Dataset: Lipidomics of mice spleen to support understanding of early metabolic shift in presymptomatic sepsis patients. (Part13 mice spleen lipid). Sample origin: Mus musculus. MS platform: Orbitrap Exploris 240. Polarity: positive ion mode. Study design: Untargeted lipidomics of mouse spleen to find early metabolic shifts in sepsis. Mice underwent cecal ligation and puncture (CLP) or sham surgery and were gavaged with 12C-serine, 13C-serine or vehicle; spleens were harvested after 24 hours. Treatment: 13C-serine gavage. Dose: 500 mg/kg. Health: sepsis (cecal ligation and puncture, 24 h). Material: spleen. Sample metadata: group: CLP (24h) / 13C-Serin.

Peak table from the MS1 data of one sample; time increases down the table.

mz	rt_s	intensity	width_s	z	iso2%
694.526	589	1.7e5	13	-	-
890.282	590	1.1e6	9	1	64
901.135	590	6.9e5	9	1	34
818.568	590	5.8e5	9	1	-
702.543	590	2.1e5	13	-	-
915.116	591	1.5e6	9	1	89
900.137	591	7.3e5	7	-	-
858.598	591	4.1e5	10	-	-
821.627	591	1.8e5	11	-	-
870.551	591	1.7e5	20	-	-
928.214	591	2.1e5	9	1	-
910.202	591	2.0e5	9	-	-
692.523	592	7.6e5	10	1	-
899.139	592	6.7e5	9	-	-
809.654	594	5.1e5	11	-	-
1072.234	594	3.4e5	10	1	75
1086.246	594	1.8e5	9	1	88
1100.266	595	3.3e5	11	1	-
852.249	595	2.8e5	44	1	27
818.214	595	1.8e5	8	1	-
815.214	595	5.0e5	9	1	75
850.251	595	4.6e5	14	-	-
1102.265	595	3.8e5	10	1	-
795.570	597	1.5e6	22	1	-
797.625	599	2.7e5	16	-	-
568.566	601	3.4e5	9	1	-
1080.814	601	1.7e5	9	1	-
750.544	601	1.1e6	12	1	-
796.621	601	4.8e5	17	-	-
733.622	601	3.1e5	11	1	-
1058.312	602	3.7e5	10	1	86
1005.246	603	2.4e5	10	1	-
760.238	604	5.5e5	12	1	56
1031.279	604	2.7e5	15	1	51
1002.246	605	4.1e5	12	1	87
768.554	605	4.2e5	12	-	-
1061.309	605	2.0e5	11	-	-
763.237	605	1.7e5	11	-	-
1045.292	606	2.4e5	10	1	25
564.535	607	2.7e5	8	1	-
586.520	607	2.0e5	7	1	-
748.586	608	1.1e6	13	1	-
794.606	608	8.3e5	10	1	-
726.543	608	5.5e5	11	-	-
728.603	608	2.5e5	9	-	-
818.606	608	1.9e5	8	1	-
870.553	609	3.5e5	9	-	-
927.253	609	2.2e5	5	-	-
1040.299	609	1.1e6	10	1	88
412.778	609	2.3e5	10	-	-
808.583	610	1.8e6	10	1	-
1026.283	610	9.3e5	10	1	89
1005.167	610	8.4e5	8	1	78
824.557	610	3.7e5	9	1	-
991.187	610	3.6e5	8	1	31
727.547	610	2.9e5	10	-	-
989.186	610	2.0e5	10	-	-
1025.261	610	1.9e5	9	-	-
967.210	610	1.9e5	11	1	93
990.189	611	3.3e5	8	-	-
871.558	611	1.8e5	12	1	-
740.519	611	2.6e5	13	1	-
719.542	612	1.6e6	14	1	9
786.676	612	2.7e5	10	1	-
1011.250	612	2.0e5	9	-	-
1086.249	616	2.7e5	11	1	-
1072.234	617	6.1e5	12	1	79
728.230	617	3.9e5	9	1	49
1100.266	618	1.2e6	9	1	103
862.632	618	4.8e5	15	1	26
776.559	620	3.0e5	15	-	-
1088.249	620	2.4e5	11	-	-
282.905	620	2.9e5	38	-	-
288.922	620	2.7e5	39	-	-
802.285	622	9.1e5	9	-	-
804.284	622	5.3e5	8	1	-
350.892	622	2.1e5	40	-	-
820.583	622	1.8e5	7	-	-
1163.232	623	2.9e5	7	1	-
1106.170	624	7.4e5	10	1	-
1104.171	624	5.9e5	11	-	-
859.147	624	4.6e5	9	-	-
983.314	624	4.1e5	6	1	67
824.616	624	2.2e5	7	-	-
803.286	624	5.2e5	8	-	-
840.172	624	5.0e5	8	-	-
1161.233	624	4.5e5	8	-	-
848.236	624	3.5e5	5	-	-
955.282	624	2.9e5	6	1	-
890.283	625	9.0e5	7	1	62
860.236	625	5.9e5	8	-	-
839.173	625	5.7e5	8	-	-
841.173	625	4.7e5	8	1	-
1133.201	625	1.9e5	5	-	-
227.175	625	1.8e5	18	-	-
1162.232	626	7.1e5	7	-	-
1105.171	626	6.1e5	10	-	-
927.251	626	5.5e5	7	1	-
744.260	626	3.4e5	8	-	-
1108.169	626	2.7e5	7	-	-
804.489	626	2.6e5	8	-	-
820.193	626	1.5e6	9	1	-
508.582	626	7.0e5	7	-	-
368.425	626	3.3e5	2	-	-
554.176	626	3.2e5	9	-	-
388.254	626	3.0e5	24	-	-
424.363	626	3.0e5	4	-	-
570.457	626	3.0e5	3	-	-
726.541	626	2.9e5	4	-	-
710.394	626	2.5e5	6	-	-
982.312	627	5.7e5	8	-	-
760.236	627	4.7e5	20	-	-
1024.216	627	3.7e5	4	-	-
875.492	627	2.9e5	6	-	-
745.622	628	6.6e5	12	1	-
893.284	628	3.3e5	9	-	-
274.274	628	3.0e5	16	-	-
372.102	628	2.3e5	9	-	-
1039.315	628	1.3e6	14	-	-
841.644	628	9.3e5	6	1	-
745.261	628	6.4e5	3	-	-
861.236	628	5.7e5	8	-	-
357.067	628	3.4e5	4	-	-
1031.317	629	1.8e6	10	1	-
874.488	629	6.0e5	12	-	-
753.563	629	5.9e5	9	-	-
308.026	629	5.1e5	11	-	-
249.819	629	3.5e5	10	-	-
1059.350	630	1.7e6	8	1	-
203.086	630	1.6e6	10	-	-
963.252	630	1.5e6	7	1	-
999.180	630	1.5e6	10	1	53
1022.218	630	1.4e6	10	1	-
299.062	630	1.2e6	12	-	-
806.503	630	7.6e5	12	-	-
1013.305	630	6.3e5	11	-	-
223.064	630	5.5e5	8	-	-
225.043	630	4.7e5	11	-	-
770.606	630	3.1e5	12	-	-
355.070	630	1.5e6	10	-	-
812.518	630	8.7e5	8	1	-
966.247	630	8.3e5	8	1	-
1045.328	630	7.2e5	7	-	-
702.214	630	5.0e5	20	-	-
249.569	630	4.0e5	9	-	-
445.120	630	4.0e5	14	-	-
1054.279	630	3.9e5	4	-	-
779.594	630	3.2e5	8	-	-
1044.334	631	1.2e6	10	1	-
268.978	631	9.3e5	7	-	-
752.564	631	8.0e5	11	-	-
429.089	631	6.1e5	7	-	-
285.010	631	5.6e5	11	-	-
360.028	631	5.1e5	8	-	-
250.075	631	4.4e5	8	-	-
281.051	631	4.1e5	7	-	-
227.449	631	3.4e5	12	-	-
1025.299	632	1.3e6	11	-	-
359.029	632	1.2e6	10	-	-
766.581	632	1.0e6	10	-	-
683.491	632	9.2e5	7	-	-
740.555	632	9.1e5	8	-	-
356.070	632	6.1e5	10	-	-
725.535	632	5.5e5	12	-	-
1024.303	632	5.2e5	4	-	-
249.826	632	4.4e5	10	-	-
249.576	632	4.1e5	11	-	-
628.195	632	3.9e5	18	-	-
703.413	632	1.8e6	9	1	-
749.588	632	1.3e6	11	1	-
695.499	632	9.3e5	9	-	-
965.247	632	9.3e5	9	-	-
1012.303	632	7.3e5	5	-	-
778.589	632	6.8e5	9	-	-
1403.003	632	5.8e5	6	-	-
701.370	632	3.9e5	9	-	-
228.105	632	2.3e5	69	-	-
1370.957	633	1.8e6	8	1	61
694.496	633	1.3e6	10	-	-
1014.305	633	5.6e5	8	-	-
852.508	633	5.5e5	14	1	-
748.544	633	3.9e5	10	-	-
239.149	633	2.1e5	71	-	-
848.508	634	5.6e5	12	1	-
1347.882	634	1.5e6	7	1	57
1384.973	634	8.3e5	7	1	44
1363.856	634	8.1e5	7	1	49
709.556	634	3.7e5	6	-	-
415.037	634	2.6e5	5	-	-
721.507	635	1.2e6	10	-	-
736.629	635	1.0e6	9	1	-
736.611	635	8.4e5	7	-	-
726.540	635	3.5e5	5	-	-
432.280	635	2.9e5	7	-	-
928.252	635	2.8e5	7	-	-
798.630	635	4.2e5	9	-	-
1049.199	635	3.1e5	7	-	-
734.528	635	2.7e5	4	-	-
227.452	635	2.2e5	5	-	-
537.535	636	2.6e5	10	-	-
